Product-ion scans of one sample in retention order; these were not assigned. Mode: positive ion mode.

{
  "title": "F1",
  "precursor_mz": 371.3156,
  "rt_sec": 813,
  "ms2": [[59.063, 283], [116.968, 423], [129.055, 39], [134.979, 39], [159.015, 22], [184.855, 41], [195.036, 1000], [226.902, 20], [232.986, 28], [237.083, 21], [268.262, 79], [268.952, 93], [310.994, 254], [329.008, 310], [353.046, 74], [354.371, 51]]
}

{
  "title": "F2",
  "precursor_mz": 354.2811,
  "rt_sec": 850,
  "ms2": [[59.052, 247], [59.065, 32], [83.085, 24], [87.045, 242], [98.978, 26], [103.076, 408], [117.090, 95], [119.068, 28], [150.845, 25], [163.136, 33], [167.853, 50], [175.132, 329], [195.036, 76], [203.126, 30], [208.890, 90], [210.867, 98], [218.154, 42], [221.136, 54], [232.989, 55], [233.985, 40], [243.212, 24], [251.001, 25], [273.262, 99], [276.934, 60], [279.155, 35], [291.266, 35], [294.009, 116], [309.227, 173], [312.973, 527], [319.225, 28], [319.262, 56], [319.291, 28], [336.176, 171], [337.224, 924], [337.275, 67], [354.285, 1000]]
}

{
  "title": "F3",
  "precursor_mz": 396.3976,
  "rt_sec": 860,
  "ms2": [[59.063, 1000], [71.087, 47], [87.044, 35], [101.061, 293], [113.134, 38], [115.075, 32], [149.023, 633], [195.034, 28], [217.141, 45], [249.073, 60], [250.184, 41], [261.150, 84], [268.200, 47], [307.207, 29], [325.225, 83], [336.049, 56], [343.234, 68], [361.231, 36], [361.253, 22], [378.189, 69], [379.216, 392], [379.252, 323], [379.309, 32], [396.396, 481]]
}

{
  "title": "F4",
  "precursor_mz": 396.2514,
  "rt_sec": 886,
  "ms2": [[55.057, 23], [59.063, 1000], [71.087, 42], [87.044, 41], [101.060, 369], [113.134, 44], [115.073, 41], [149.023, 793], [159.100, 22], [195.036, 53], [201.043, 54], [217.141, 46], [232.987, 21], [249.073, 71], [250.187, 38], [261.147, 73], [268.198, 46], [275.943, 58], [295.039, 24], [325.223, 94], [335.962, 25], [343.230, 87], [351.236, 52], [361.240, 92], [378.188, 95], [379.216, 355], [379.250, 379]]
}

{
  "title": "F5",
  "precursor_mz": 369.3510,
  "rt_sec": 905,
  "ms2": [[59.063, 82], [101.060, 138], [102.063, 34], [104.991, 32], [109.101, 37], [116.966, 48], [135.116, 39], [147.118, 51], [161.131, 25], [175.032, 41], [195.036, 74], [206.891, 80], [207.903, 80], [233.227, 20], [243.211, 28], [259.242, 29], [265.029, 36], [267.983, 178], [286.951, 41], [291.983, 49], [306.133, 47], [309.010, 437], [309.123, 31], [310.974, 47], [324.327, 1000], [327.079, 96], [334.204, 24], [352.241, 221], [352.291, 25], [352.324, 42], [369.350, 739]]
}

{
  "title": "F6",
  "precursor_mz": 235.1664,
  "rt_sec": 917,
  "ms2": [[57.072, 58], [83.049, 20], [101.059, 33], [111.045, 33], [112.048, 55], [114.952, 47], [116.968, 18], [128.967, 30], [132.963, 38], [133.974, 26], [155.071, 43], [156.073, 146], [156.999, 81], [157.974, 19], [173.080, 69], [174.083, 177], [175.006, 47], [175.985, 37], [179.106, 173], [193.020, 113], [200.102, 23], [217.017, 227], [217.111, 43], [218.110, 914], [235.169, 1000]]
}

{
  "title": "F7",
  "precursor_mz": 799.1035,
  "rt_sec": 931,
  "ms2": [[217.017, 605], [393.038, 21], [411.047, 1000], [587.065, 38], [605.076, 302], [781.080, 29], [799.107, 154]]
}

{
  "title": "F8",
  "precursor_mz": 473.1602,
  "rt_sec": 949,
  "ms2": [[59.063, 326], [116.968, 150], [134.978, 34], [152.993, 25], [195.036, 925], [237.083, 1000], [279.094, 238], [388.211, 30], [412.954, 42], [412.972, 23], [473.160, 165]]
}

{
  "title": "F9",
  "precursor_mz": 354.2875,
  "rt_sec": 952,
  "ms2": [[59.051, 238], [87.045, 250], [98.975, 27], [103.076, 381], [117.092, 92], [146.874, 33], [149.024, 27], [150.851, 27], [163.134, 31], [175.132, 297], [195.034, 38], [203.126, 55], [208.883, 24], [208.891, 24], [210.869, 115], [218.151, 32], [232.981, 21], [233.983, 42], [234.114, 25], [251.998, 35], [273.255, 127], [276.935, 82], [279.159, 82], [294.005, 94], [294.029, 66], [294.062, 28], [309.225, 154], [312.974, 528], [319.189, 29], [319.262, 176], [330.992, 45], [336.177, 90], [337.192, 80], [337.222, 835], [337.257, 111], [354.284, 1000]]
}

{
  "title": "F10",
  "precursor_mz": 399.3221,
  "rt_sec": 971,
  "ms2": [[59.063, 113], [157.102, 11], [173.096, 51], [175.112, 17], [195.035, 15], [199.073, 66], [217.018, 237], [232.983, 13], [256.965, 59], [279.027, 25], [296.295, 84], [299.162, 139], [317.180, 27], [338.906, 12], [338.958, 534], [339.002, 12], [339.082, 12], [339.148, 72], [356.973, 37], [363.293, 21], [381.236, 70], [381.313, 227], [382.259, 25], [382.369, 36], [399.325, 1000]]
}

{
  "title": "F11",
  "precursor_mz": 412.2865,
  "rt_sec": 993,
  "ms2": [[59.052, 47], [59.064, 22], [87.045, 44], [100.113, 25], [117.091, 32], [146.872, 27], [175.132, 31], [195.036, 76], [196.040, 60], [203.130, 31], [208.873, 28], [217.019, 914], [218.022, 1000], [218.107, 21], [232.983, 163], [250.994, 32], [293.007, 155], [310.977, 138], [311.020, 28], [334.952, 25], [352.044, 112], [367.272, 30], [371.167, 47], [395.265, 375]]
}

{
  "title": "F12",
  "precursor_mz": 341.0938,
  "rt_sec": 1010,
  "ms2": [[59.065, 34], [104.990, 36], [152.061, 34], [160.984, 27], [165.070, 18], [170.829, 14], [215.022, 13], [217.021, 31], [229.043, 37], [247.057, 52], [259.064, 565], [265.068, 34], [280.953, 64], [341.097, 1000]]
}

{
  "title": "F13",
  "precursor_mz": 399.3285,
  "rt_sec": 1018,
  "ms2": [[57.072, 14], [59.063, 118], [81.071, 13], [95.085, 11], [101.096, 14], [145.101, 14], [173.097, 58], [175.112, 21], [195.038, 36], [199.074, 93], [217.018, 244], [256.966, 97], [269.187, 11], [278.929, 27], [279.030, 15], [279.054, 27], [296.293, 42], [299.161, 152], [317.205, 17], [320.949, 17], [323.323, 13], [338.962, 535], [339.049, 38], [339.155, 98], [339.182, 17], [340.957, 21], [356.979, 13], [364.219, 18], [381.188, 18], [381.230, 14], [381.249, 16], [381.316, 262], [382.255, 23], [382.349, 18], [382.368, 14], [399.325, 1000]]
}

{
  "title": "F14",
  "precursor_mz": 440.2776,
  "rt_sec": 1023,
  "ms2": [[57.035, 46], [59.051, 233], [59.063, 140], [87.045, 737], [97.064, 60], [100.114, 41], [101.060, 468], [115.075, 630], [117.092, 153], [143.110, 97], [149.024, 124], [173.114, 133], [175.134, 80], [180.983, 164], [195.033, 57], [198.989, 114], [203.127, 188], [203.139, 115], [231.156, 323], [231.167, 62], [233.170, 77], [259.061, 33], [259.938, 131], [261.169, 131], [289.200, 172], [347.237, 208], [354.250, 76], [380.177, 79], [382.218, 119], [395.271, 161], [405.234, 163], [405.278, 693], [423.220, 125], [423.261, 1000], [423.296, 208], [423.329, 333]]
}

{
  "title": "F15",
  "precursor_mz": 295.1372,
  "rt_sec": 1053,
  "ms2": [[116.968, 504], [134.979, 59], [195.036, 845], [237.083, 1000], [295.136, 47]]
}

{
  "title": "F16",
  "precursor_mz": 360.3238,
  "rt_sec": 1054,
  "ms2": [[85.031, 59], [95.085, 20], [97.027, 19], [105.034, 185], [105.070, 39], [119.083, 23], [127.039, 70], [145.050, 121], [147.116, 24], [163.075, 871], [171.108, 19], [213.160, 31], [217.019, 25], [231.173, 18], [239.002, 29], [240.158, 43], [249.184, 24], [259.014, 22], [278.218, 20], [289.091, 27], [300.028, 19], [300.111, 40], [318.968, 76], [324.217, 167], [325.118, 78], [325.222, 36], [325.275, 19], [342.225, 25], [342.240, 21], [343.150, 95], [343.164, 57], [343.253, 27], [360.324, 1000]]
}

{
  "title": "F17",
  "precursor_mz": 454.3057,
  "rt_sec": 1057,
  "ms2": [[87.046, 31], [101.060, 147], [115.076, 37], [149.023, 66], [159.101, 34], [195.039, 54], [217.018, 188], [217.109, 37], [217.138, 60], [218.024, 165], [232.985, 44], [237.087, 45], [259.064, 432], [260.069, 645], [332.950, 49], [333.958, 67], [334.956, 28], [335.053, 57], [353.008, 29], [376.155, 60], [391.242, 31], [394.000, 31], [394.111, 104], [394.148, 69], [394.182, 61], [394.268, 61], [412.153, 31], [413.261, 279], [418.183, 47], [419.233, 63], [419.335, 32], [436.454, 32], [437.282, 48], [437.398, 57], [437.433, 93], [454.304, 1000]]
}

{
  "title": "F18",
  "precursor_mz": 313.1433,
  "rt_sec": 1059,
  "ms2": [[59.062, 52], [62.984, 25], [65.043, 24], [81.071, 30], [91.055, 715], [104.996, 37], [105.028, 134], [144.984, 33], [149.023, 1000], [150.847, 28], [187.031, 49], [205.085, 219], [222.125, 20], [226.988, 129], [241.926, 21], [252.939, 21], [253.100, 36], [269.038, 81], [270.963, 30], [271.938, 52], [295.246, 62], [296.179, 35], [296.197, 128], [296.221, 85], [313.142, 259]]
}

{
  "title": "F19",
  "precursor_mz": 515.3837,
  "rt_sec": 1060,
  "ms2": [[59.064, 109], [100.115, 43], [116.970, 65], [195.036, 219], [217.017, 158], [237.083, 235], [238.999, 359], [239.087, 43], [263.057, 70], [307.119, 30], [321.126, 46], [321.241, 69], [345.061, 72], [351.002, 32], [352.886, 32], [352.941, 32], [377.332, 33], [427.067, 36], [428.988, 36], [430.104, 27], [430.127, 27], [433.017, 36], [437.203, 72], [454.958, 83], [455.009, 697], [455.100, 64], [455.205, 64], [455.232, 119], [457.104, 110], [471.236, 28], [473.228, 37], [498.108, 38], [498.165, 38], [498.342, 58], [498.465, 58], [515.385, 1000]]
}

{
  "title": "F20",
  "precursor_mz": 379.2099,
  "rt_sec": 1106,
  "ms2": [[93.072, 23], [98.975, 41], [149.023, 228], [154.931, 107], [172.944, 94], [195.039, 87], [196.942, 46], [214.954, 1000], [215.178, 26], [216.948, 79], [232.963, 27], [251.200, 89], [256.962, 204], [257.002, 76], [257.965, 29], [258.958, 363], [275.011, 103], [276.970, 30], [298.953, 82], [308.226, 120], [318.950, 148], [319.010, 117], [326.232, 477], [344.231, 22], [344.252, 44], [362.255, 609], [379.214, 35]]
}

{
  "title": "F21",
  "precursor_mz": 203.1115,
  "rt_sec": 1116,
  "ms2": [[61.928, 50], [82.999, 825], [84.001, 37], [101.009, 1000], [102.016, 41], [102.955, 79], [111.005, 124], [119.019, 151], [120.942, 44], [120.964, 32], [125.028, 45], [130.959, 59], [138.948, 20], [143.019, 320], [143.055, 499], [148.953, 53], [155.082, 29], [159.991, 36], [161.031, 80], [161.064, 179], [161.098, 22], [161.968, 384], [162.007, 99], [167.080, 22], [179.981, 23], [185.089, 23], [203.113, 156]]
}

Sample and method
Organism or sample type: Homo sapiens
Study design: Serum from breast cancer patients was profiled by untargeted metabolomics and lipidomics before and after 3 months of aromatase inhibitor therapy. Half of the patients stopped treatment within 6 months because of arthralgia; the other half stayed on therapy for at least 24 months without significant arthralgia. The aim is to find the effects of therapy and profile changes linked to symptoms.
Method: positive mode
Time: baseline
Material: serum
Clinical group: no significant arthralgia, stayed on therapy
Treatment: before aromatase inhibitor therapy
Dataset: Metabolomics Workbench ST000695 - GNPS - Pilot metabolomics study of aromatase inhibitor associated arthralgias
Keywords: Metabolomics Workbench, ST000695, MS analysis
